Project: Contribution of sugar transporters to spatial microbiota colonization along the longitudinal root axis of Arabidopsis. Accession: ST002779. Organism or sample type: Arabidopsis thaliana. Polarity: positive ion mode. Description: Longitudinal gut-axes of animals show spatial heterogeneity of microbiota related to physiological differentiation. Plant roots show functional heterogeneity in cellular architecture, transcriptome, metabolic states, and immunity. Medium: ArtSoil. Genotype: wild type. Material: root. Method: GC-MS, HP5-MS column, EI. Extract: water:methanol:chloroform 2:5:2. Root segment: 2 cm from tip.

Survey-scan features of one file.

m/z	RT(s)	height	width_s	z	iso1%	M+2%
207.162	1431	3.0e3	7	-	-	-
281.223	1431	3.5e3	2	1	29	-
129.072	1432	3.9e3	4	-	-	-
386.303	1432	3.6e3	2	1	41	10
296.251	1432	3.4e3	2	-	-	-
192.997	1432	4.1e3	3	-	-	-
217.093	1432	4.8e3	11	-	-	-
327.030	1433	9.8e3	38	-	-	-
225.045	1433	3.1e3	12	-	-	-
207.161	1434	2.9e3	3	-	-	-
269.042	1435	2.7e3	4	-	-	-
218.204	1436	2.7e3	2	1	22	-
207.162	1437	3.1e3	12	-	-	-
195.055	1437	2.5e3	8	-	-	-
346.090	1438	3.3e3	32	-	-	-
225.043	1439	2.7e3	1	1	24	24
225.046	1440	3.0e3	16	-	-	-
192.997	1441	4.5e3	16	-	-	-
269.043	1441	2.7e3	20	-	-	-
197.080	1443	3.2e3	111	-	-	-
343.038	1444	4.0e3	4	-	-	-
328.038	1447	3.1e3	5	-	-	-
406.088	1448	2.6e3	16	-	-	-
217.091	1448	3.7e3	2	-	-	-
162.972	1450	2.6e3	96	-	-	-
343.037	1451	3.8e3	21	-	-	-
217.093	1452	3.8e3	15	-	-	-
192.995	1452	4.1e3	2	-	-	-
484.416	1454	3.9e3	2	1	40	12
328.033	1454	3.2e3	13	-	-	-
329.037	1456	2.8e3	3	-	-	-
346.091	1458	3.1e3	13	-	-	-
329.034	1458	2.6e3	1	-	-	-
192.995	1459	4.3e3	3	-	-	-
255.021	1460	3.7e3	26	-	-	-
329.039	1461	2.7e3	4	-	-	-
192.998	1462	4.2e3	10	-	-	-
195.056	1462	2.5e3	9	-	-	-
328.031	1463	2.9e3	3	-	-	-
403.047	1464	2.9e3	13	-	-	-
